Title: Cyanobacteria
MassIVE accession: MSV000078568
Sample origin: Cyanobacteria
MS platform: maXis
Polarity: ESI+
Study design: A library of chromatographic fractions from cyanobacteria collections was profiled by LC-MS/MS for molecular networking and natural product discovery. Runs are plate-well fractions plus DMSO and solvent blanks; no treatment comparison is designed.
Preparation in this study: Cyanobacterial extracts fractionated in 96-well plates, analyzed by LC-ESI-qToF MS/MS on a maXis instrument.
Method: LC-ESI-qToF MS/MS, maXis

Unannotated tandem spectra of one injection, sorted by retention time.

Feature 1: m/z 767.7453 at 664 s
strong (>30%): 158.9652 226.9532 400.2661 498.9020 566.8875
medium (5-30%): 362.9257 430.9158 432.2783 634.8707 702.8777 750.7632 764.5911 764.6699 766.1912

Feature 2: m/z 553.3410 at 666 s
strong (>30%): 497.1822 498.1873 551.2465
medium (5-30%): 499.1888 550.5211 551.5314 551.7201
weak (<5%): 208.9822 252.9974 283.0022 441.1313 442.1295 477.1963 550.2531

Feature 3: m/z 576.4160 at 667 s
strong (>30%): 307.0495 363.1027 475.2078 520.2551
medium (5-30%): 250.9989 308.0577 364.1038 419.1501 441.2058 476.2052 477.2191 521.2560 522.2566 573.3060

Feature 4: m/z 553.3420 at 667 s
strong (>30%): 497.3048 498.3067
medium (5-30%): 551.3815
weak (<5%): 441.2347 499.3083 550.6575 551.6541

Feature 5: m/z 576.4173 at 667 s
strong (>30%): 307.1246 363.1882 475.3215 520.3789
medium (5-30%): 251.0591 308.1331 364.1919 419.2576 476.3214 477.3239 521.3810 573.3108 573.3792 573.4503

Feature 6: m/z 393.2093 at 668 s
strong (>30%): 134.1033 226.9604 290.2700
medium (5-30%): 135.1197 204.1676 210.1834 210.9574 214.2599 321.3084 322.2681 323.2835 346.8040 378.4201 391.2115

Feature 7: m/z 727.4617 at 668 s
strong (>30%): 103.0573 226.9622 252.8879 281.9515 456.8689 497.3358 685.4803 694.9924 714.0325 714.4885 716.8472 725.2874 725.4507 725.4729

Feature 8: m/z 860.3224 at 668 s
strong (>30%): 226.9633 326.3621 329.8771 394.3578 430.9342 441.3248 494.5853 824.1068 824.3353 834.5907 848.6675 856.6191 857.4103 857.6701

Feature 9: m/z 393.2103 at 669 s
strong (>30%): 134.1602 159.0395 222.2053 227.0603 266.0781 319.2421 347.9598 391.3856 391.4627
medium (5-30%): 135.1603 225.1110 390.4343

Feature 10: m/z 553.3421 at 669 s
strong (>30%): 497.5186 550.8918 551.6194
medium (5-30%): 215.2222 216.1987 217.2186 297.3642 301.3355 353.0645 443.4717 466.4716 498.5201 499.5209 514.9564

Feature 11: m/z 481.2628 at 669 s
strong (>30%): 227.0586 365.0648 371.3447 441.5090 442.5118 443.5304 478.5489 479.5031
medium (5-30%): 122.1560 216.1987 290.9863 315.3208 321.3120 325.2133

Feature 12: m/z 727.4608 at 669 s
strong (>30%): 119.1451 186.2141 205.2417 290.3584 321.0218 345.4208 432.4899 525.5953 563.6442 611.6987 685.7628 724.9605 725.7918 725.9521

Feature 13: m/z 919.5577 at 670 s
strong (>30%): 227.0589 494.8061 503.4836 504.4895 531.4983 591.5462 592.5457 677.6285 781.2625 832.9550 833.9484 849.9713 873.9794 875.9915

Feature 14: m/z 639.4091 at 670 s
strong (>30%): 184.9860 207.1975 227.0612 330.4006 331.0450 361.3930 363.1018 435.4602 470.1561 505.4788 528.0822 569.5919 622.1031 637.7300

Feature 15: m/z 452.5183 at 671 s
strong (>30%): 215.1935 247.2366 288.2867 310.3494 383.4304 385.3858 394.4346 420.4539 420.9235 450.7191 450.9747

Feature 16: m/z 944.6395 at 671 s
strong (>30%): 494.8034 495.8078 522.8498
medium (5-30%): 227.0566 363.0973 473.1229 496.8176 523.8522 567.1534 645.6435 699.6164 700.6188 942.0991 943.0007

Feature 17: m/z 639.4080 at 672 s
strong (>30%): 106.1359 122.1563 159.0424 266.0844 301.3535 325.3669 413.4462 557.5215 569.5844 570.5958 591.5754 620.9616 636.7351 637.7417

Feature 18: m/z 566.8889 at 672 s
strong (>30%): 159.0421 227.0622 363.1036
medium (5-30%): 122.1560 287.2837 295.0807 364.1048 431.1208 432.1329 497.5567 523.8044 563.6299 563.6704 564.8788

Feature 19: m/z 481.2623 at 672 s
strong (>30%): 195.2203 441.5135 478.7225 479.3995 479.5232
medium (5-30%): 108.0167 227.0601 266.0916 273.2212 394.3476 397.2943 412.3741 443.5063 451.4441

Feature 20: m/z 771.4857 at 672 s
strong (>30%): 227.0613 431.1219 499.1458 567.1619
medium (5-30%): 104.1315 159.0406 327.3500 363.0990 418.4643 505.5759 563.6583 569.1589 635.1834 696.7866

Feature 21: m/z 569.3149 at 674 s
strong (>30%): 159.0420 227.0580 295.0798 363.1006
medium (5-30%): 122.1549 266.0842 271.3419 431.1194 432.1195 524.7882 538.6001 566.6123 566.8897 567.6323

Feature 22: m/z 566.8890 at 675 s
strong (>30%): 159.0422 227.0621 363.1007 431.1210
medium (5-30%): 253.0041 295.0834 335.6862 363.1502 415.4558 432.1294 547.5939 564.6477 564.6981 564.8930

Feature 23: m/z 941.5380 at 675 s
strong (>30%): 227.0616 494.8040
medium (5-30%): 334.1087 363.0986 495.8121 496.8055 508.8431 522.8502 537.4773 629.6127 699.6144 700.6243 703.2017 939.9822

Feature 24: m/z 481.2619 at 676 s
strong (>30%): 123.1593 165.1646 175.1956 209.1475 218.2305 232.2365 330.2301 391.4114 419.4295 426.2657 438.6911 441.5073 478.5161 478.6887

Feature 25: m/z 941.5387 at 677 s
strong (>30%): 159.0408 227.0635 494.8045 495.8076 522.8456 699.6180 700.6161
medium (5-30%): 222.0809 319.3705 464.3205 567.1645 639.5694 640.5769 718.9081

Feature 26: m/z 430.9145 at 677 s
strong (>30%): 165.1708 227.0609
medium (5-30%): 158.9059 159.0403 163.1919 177.1790 178.1838 205.2222 220.2513 227.0959 229.2670 262.3185 266.0914 363.0976

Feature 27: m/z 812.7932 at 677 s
strong (>30%): 266.0857 443.9922 561.7546 593.6566 613.6816 776.3972 776.6426 776.7610 781.9351 801.5398 808.1758 809.2854 809.6762 810.9523

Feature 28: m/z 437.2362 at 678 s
strong (>30%): 130.0511 149.0970 184.9791 219.2008 297.3303 299.2212 310.0160 319.2887 356.0951 371.3444 374.4448 434.5098 435.4956 435.6654

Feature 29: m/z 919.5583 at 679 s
strong (>30%): 591.5452 592.5490 677.6224
medium (5-30%): 503.4905 504.4911 531.4941 532.5032 533.5053 559.5004 560.5087 593.5500 659.6029 660.6094 678.6231

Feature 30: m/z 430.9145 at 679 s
strong (>30%): 227.0615
medium (5-30%): 133.1612 148.1843 159.0408 163.1956 165.1700 189.2143 228.0566 243.2954 381.4325 395.3832 397.8770 415.4649 429.3793

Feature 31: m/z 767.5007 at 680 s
strong (>30%): 227.0599 363.1029 635.1808 751.1187 751.6239 765.8816
medium (5-30%): 431.1201 499.1419 567.1593 703.1939 751.3825 751.7537 751.8661 765.8419

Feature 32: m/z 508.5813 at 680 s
strong (>30%): 227.0569 441.5114 442.5171 466.7320 469.5503 470.5547 472.0396 506.7716 506.8095 508.5751
medium (5-30%): 421.4279 425.3892 459.4357 505.5411

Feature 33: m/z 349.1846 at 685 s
strong (>30%): 347.2952 347.3284
medium (5-30%): 260.2077

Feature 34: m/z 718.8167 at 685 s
strong (>30%): 227.0635 317.3495 323.0168 424.4675 431.1200 446.5043 491.0590 563.6342 634.2216 676.1890 715.7596 715.8585 716.7781 717.1359

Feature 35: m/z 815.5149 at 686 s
strong (>30%): 812.9326 813.1911 813.4364 813.6868 813.9367
medium (5-30%): 159.0439 227.0623 452.5102 642.7477 663.7659 787.6517 801.5399 811.9216 812.7082

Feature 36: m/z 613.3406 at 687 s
strong (>30%): 201.0512 225.2636 227.0629 325.2245 359.2426 407.1432 479.9833 511.4710 528.5759 545.7480 547.4887 578.6104 609.9651 610.9509

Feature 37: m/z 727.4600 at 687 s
strong (>30%): 149.1361 227.0591 252.9998 299.3455 442.7436 525.0761 639.7288 679.7662 693.7946 723.9372 725.3268 725.7809 725.8583 725.9408

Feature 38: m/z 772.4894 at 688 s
strong (>30%): 227.0597 363.0994 499.1446 641.7192 743.0475
medium (5-30%): 159.0392 341.0438 500.1475 567.1730 671.2654 673.1596 740.8460 743.2944 768.8674

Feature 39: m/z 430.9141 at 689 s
strong (>30%): 227.0609
medium (5-30%): 124.0027 159.0403 160.0474 168.1563 176.1695 181.1586 227.1172 228.0585 269.3098 428.4641
weak (<5%): 207.2205 293.3068 387.4326

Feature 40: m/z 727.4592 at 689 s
strong (>30%): 227.0608 243.2495 534.2855 566.6448 657.6863 661.7220 684.8365 714.3263 724.7961 725.3395 725.4307 725.5686 725.7830 725.9434

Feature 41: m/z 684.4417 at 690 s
strong (>30%): 200.1999 219.2483 227.0621 295.0695 319.2643 320.0474 439.7455 619.7155 641.8909 681.7393 681.8079 681.8539 682.8011 682.9120

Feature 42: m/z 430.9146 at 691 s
strong (>30%): 227.0602
medium (5-30%): 91.0189 159.0413 163.0812 167.8879 217.2073 228.0643 295.0796 303.2641 345.3254 361.4006 372.4358 415.4511 416.4591

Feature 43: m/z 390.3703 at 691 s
strong (>30%): 114.1532 227.0631 322.3949 331.3348 387.4128 388.4401

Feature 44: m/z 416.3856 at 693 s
strong (>30%): 333.1647 349.1970 351.3116 414.2589
medium (5-30%): 122.1012 275.1757 275.2813 337.2422 349.2238 351.2481 357.1740 401.3496 413.2671 414.1698

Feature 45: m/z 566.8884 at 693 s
strong (>30%): 158.9730 226.9627 362.9454 430.9334 522.5840
medium (5-30%): 173.0873 291.2146 294.9544 399.2510 399.3067 520.6053 547.3667 553.8696 564.6514

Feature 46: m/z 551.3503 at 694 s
strong (>30%): 139.1198 209.0486 215.1032 218.0851 226.9692 253.2145 266.2004 268.9776 305.1737 371.1963 467.7202 481.2856 482.2945 549.4736

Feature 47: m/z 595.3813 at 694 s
strong (>30%): 114.0974 226.9624 235.2152 280.3236 309.2062 362.9486 430.9419 448.0327 463.2586 520.4354 525.3096 538.6245 593.3539 593.5407

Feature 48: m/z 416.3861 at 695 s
strong (>30%): 197.0896 203.1484 250.0668 280.9704 329.1553 349.1958 350.2007 373.1737 381.2331 389.4297 413.2884 413.3392 414.3289

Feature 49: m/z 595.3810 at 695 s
strong (>30%): 177.1750 216.9285 226.9629 255.3091 268.3089 282.3273 303.1535 362.9383 390.0387 492.5722 525.3079 528.3017 529.3819 592.7023

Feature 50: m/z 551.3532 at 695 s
strong (>30%): 170.1073 175.1516 226.9588 237.2004 385.2722 461.2902 481.2842 487.7958 503.2762 504.3209 508.5629 520.6306 525.3187 535.3702

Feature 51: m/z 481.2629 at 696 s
strong (>30%): 205.0928 441.3173 479.2808
medium (5-30%): 111.1258 129.9949 201.0914 206.1009 226.9610 227.1539 254.2895 435.3716 442.3264 461.3973 478.5375

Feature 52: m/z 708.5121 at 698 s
strong (>30%): 439.0346 495.0768 551.1154 663.1998 664.2012
medium (5-30%): 440.0379 496.0789 497.0821 552.1196 553.1225 607.1606 608.1641 665.2098
weak (<5%): 314.9355

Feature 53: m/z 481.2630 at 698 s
strong (>30%): 119.0402 148.9632 205.0064 227.0587 251.0329 257.0014 271.2126 346.8071 413.0241 441.1318 442.1291 465.1958 478.3593 479.0680

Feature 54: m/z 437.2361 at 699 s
strong (>30%): 184.8157 198.9312 230.9407 252.7831 320.7471 371.0907 372.9982 394.2534 417.1115 434.1276 434.2593 435.1268
medium (5-30%): 173.0130 326.8808

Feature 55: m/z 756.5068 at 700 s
strong (>30%): 94.0315 685.1755 686.1757
medium (5-30%): 122.0510 200.8838 226.8661 294.8253 417.1155 654.0280 662.1187 663.2032 687.1815 688.1763 753.8038

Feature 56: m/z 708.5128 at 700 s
strong (>30%): 495.0788 551.1198 663.2018 664.2057
medium (5-30%): 439.0364 496.0824 552.1207 553.1274 607.1609 608.1623 665.2090
weak (<5%): 382.9934 440.0419 497.0867

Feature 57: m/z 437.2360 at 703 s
strong (>30%): 149.1022 165.0998 184.9792 205.1869 235.1024 301.1178 301.1489 321.0287 322.0262 424.3856 434.3349 434.3723 435.4332

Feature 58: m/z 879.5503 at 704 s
strong (>30%): 217.2119
medium (5-30%): 215.1951 215.2320 218.2147 219.2171
weak (<5%): 150.1700 214.1716 216.9365 227.0648 266.0811 685.7713 810.2453 837.9498 875.2719

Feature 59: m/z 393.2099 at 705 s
strong (>30%): 78.9825 123.9494 158.9715 172.1179 186.9202 189.1078 190.0462 226.9631 254.8969 279.1729 362.2071 375.3160 377.9890 391.2190

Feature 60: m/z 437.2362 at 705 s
strong (>30%): 113.1432 207.1545 217.1230 231.0771 293.1170 317.1357 351.2086 354.9897 371.1750 371.2707 376.2188 394.9139 434.7836 435.1942

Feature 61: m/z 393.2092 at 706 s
strong (>30%): 158.9303 226.9110
medium (5-30%): 123.0169 174.0603 188.9423 256.8336 265.9125 310.0949 325.0059 327.0936 351.1413 378.8527 391.1327 391.2153

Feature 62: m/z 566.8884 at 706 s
strong (>30%): 158.9341 226.9096 291.1375 362.8574 430.8294
medium (5-30%): 90.9625 129.9613 265.9129 296.2666 363.8577 452.6801 530.4219 564.4872 565.2404

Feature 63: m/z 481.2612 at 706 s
strong (>30%): 226.9072 230.8996 243.8955 246.1170 251.1092 256.2184 256.2439 297.1064 325.2678 367.3596 441.2149 442.2192 479.1535 479.2476

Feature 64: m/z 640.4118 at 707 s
strong (>30%): 122.0685 123.0809 177.0662 201.0458 207.0952 226.9672 297.1613 305.1073 507.0456 508.1486 569.2172 570.2129 606.3044 638.4932

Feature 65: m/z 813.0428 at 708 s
strong (>30%): 150.1659 227.0067 776.2172 776.4633
medium (5-30%): 151.1671 358.6550 379.3501 538.0557 741.6324 776.9714 777.4607 797.9604 801.7192 810.7381

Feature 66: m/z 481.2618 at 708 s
strong (>30%): 341.8518 435.3139 438.4574 441.4021 442.3977 479.3636
medium (5-30%): 159.0083 209.1003 227.0067 243.9986 273.1259 440.8048 449.1730 479.4280

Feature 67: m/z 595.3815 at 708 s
strong (>30%): 184.9306 227.0068 299.3277 320.9437 363.0099 450.2283 459.0475 525.4133 562.5120 592.7825 593.5909 593.6406
medium (5-30%): 133.0193 281.3149

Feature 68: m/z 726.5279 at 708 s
strong (>30%): 685.6027 686.6031
medium (5-30%): 119.1145 227.0095 397.8337 586.5280 687.6071
weak (<5%): 135.1119 159.1188 547.0037 657.5225 681.6226 723.6579 724.8304

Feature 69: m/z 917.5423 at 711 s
strong (>30%): 129.9623 226.9089 430.8290 469.8399 495.4686 499.8349 503.1498 504.1598 505.1518 522.4945 537.1507 566.1309 857.3346 873.3810

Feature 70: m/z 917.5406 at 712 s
strong (>30%): 148.0897 226.9066 257.0454 494.4730 495.4717 503.1487 522.4991 565.1361 814.3792 899.3525 900.4282
medium (5-30%): 538.1451 830.3660 913.4534

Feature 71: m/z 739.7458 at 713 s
strong (>30%): 226.8639 605.6670
medium (5-30%): 265.8614 304.8605 349.0888 431.7502 469.7386 537.7047 674.9932 715.5790 724.7960 737.2207 737.9725 738.2207

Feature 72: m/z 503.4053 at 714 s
strong (>30%): 159.0492 197.8976 256.1719 301.0583 332.9890 437.0663 452.2452 457.1145 498.9505 500.0939 500.3324 501.1166 501.1571 501.1876

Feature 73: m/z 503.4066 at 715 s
strong (>30%): 199.0547 226.9085 337.0698 365.1886 437.1595 438.1573 457.1867 459.1415 460.1371 461.2818 500.4206 501.1782 501.2151 501.4245

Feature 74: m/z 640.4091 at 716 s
strong (>30%): 122.0784 136.0869 137.0893 158.9321 159.0399 375.1201 431.1991 509.1764 575.4061 634.2411 637.2747 637.3904 638.2914 638.4153

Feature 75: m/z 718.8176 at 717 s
strong (>30%): 147.0506 158.9349 214.1076 226.9099 336.1324 446.7982 489.1091 547.7739 548.5194 634.7842 659.5646 702.8409 704.3453 717.2885

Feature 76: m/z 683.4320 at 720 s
strong (>30%): 683.4318
medium (5-30%): 112.0852 269.3002 363.0853 430.9059 530.4029 577.5940 605.8753 650.4171 680.4222 680.4718 681.3685 681.4177 681.5529

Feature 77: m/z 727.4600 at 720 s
strong (>30%): 727.4582
medium (5-30%): 226.9542 257.8305 370.2729 420.8807 442.8685 447.2183 533.5668 657.0323 657.3531 662.3947 685.4341 686.4210 713.2678

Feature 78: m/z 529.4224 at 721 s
strong (>30%): 119.0675 120.9598 158.9340 226.9137 228.1474 308.8316 353.2408 521.1558 525.2252 526.1937 527.1873 527.2957 527.3250 527.7230

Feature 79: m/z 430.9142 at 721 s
strong (>30%): 226.9094
medium (5-30%): 158.9330 159.9381 227.9110 415.1744 429.2336
weak (<5%): 178.0822 247.0643 311.2368 315.0386 320.8260 362.8479 388.9049 428.1802

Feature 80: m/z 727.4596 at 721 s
strong (>30%): 158.9348 330.4102 349.8268 380.6722 488.2156 505.2377 540.4946 593.7047 685.3045 686.3088 687.2971 714.6174 725.5228 725.6237

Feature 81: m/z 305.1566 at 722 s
strong (>30%): 129.9595 158.9376 173.0726 303.0477 303.0796 303.1738

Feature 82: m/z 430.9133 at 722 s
strong (>30%): 226.9090
medium (5-30%): 95.0746 158.9349 292.8830 294.8866 429.2069 429.2401
weak (<5%): 122.1493 148.9998 184.8568 191.0745 375.1063 416.1885 429.1666

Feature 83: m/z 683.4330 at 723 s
strong (>30%): 150.0980 158.9326 179.0559 208.9071 381.0614 435.1439 491.2599 504.7112 564.7226 592.2777 613.2245 614.2511 679.3839 681.4114

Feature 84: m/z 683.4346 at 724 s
strong (>30%): 683.4352
medium (5-30%): 215.1365 226.9472 362.9210 403.3181 426.7719 446.1846 459.3761 517.1599 547.3560 548.9589 613.3482 646.2126 681.4105

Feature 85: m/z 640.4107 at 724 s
strong (>30%): 640.4107
medium (5-30%): 101.0600 183.0989 226.9582 255.2904 372.1605 432.9118 469.4293 570.3252 637.3812 638.4363 638.5488 638.6168 638.6636

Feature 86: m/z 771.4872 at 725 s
strong (>30%): 226.9515 430.9144 771.4861
medium (5-30%): 158.9641 161.1222 362.9261 432.9145 498.8965 515.2487 566.8889 684.4728 739.9994 768.5400 769.4522

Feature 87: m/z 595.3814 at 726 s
strong (>30%): 595.3812
medium (5-30%): 220.8777 226.9508 269.2052 282.3194 344.1308 362.9237 416.3140 430.9145 509.2667 513.8007 525.2905 534.5552 593.3956

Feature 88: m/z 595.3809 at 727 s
strong (>30%): 595.3785
medium (5-30%): 129.9905 154.0622 170.0987 246.1138 362.9290 481.7852 492.5503 493.5593 525.2842 526.2855 550.5864 591.3163 593.8745

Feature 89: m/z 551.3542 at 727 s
strong (>30%): 551.3527
medium (5-30%): 122.0972 226.9567 249.1297 282.3102 299.3247 477.2744 481.2577 508.5459 509.5508 519.3063 532.2530 548.8458 549.3789

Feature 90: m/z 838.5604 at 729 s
strong (>30%): 226.9078 362.8599 430.8342 566.7814 702.7287 770.7100 836.9304
medium (5-30%): 453.6958 498.8073 499.2435 634.7565 771.3531 776.3620 801.8939

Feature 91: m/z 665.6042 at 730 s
strong (>30%): 158.9352 226.9086 299.1960 303.0603 362.8579 417.2680 430.8290 513.4160 634.9188 662.4584 663.3228 663.3682 663.4043 663.4728
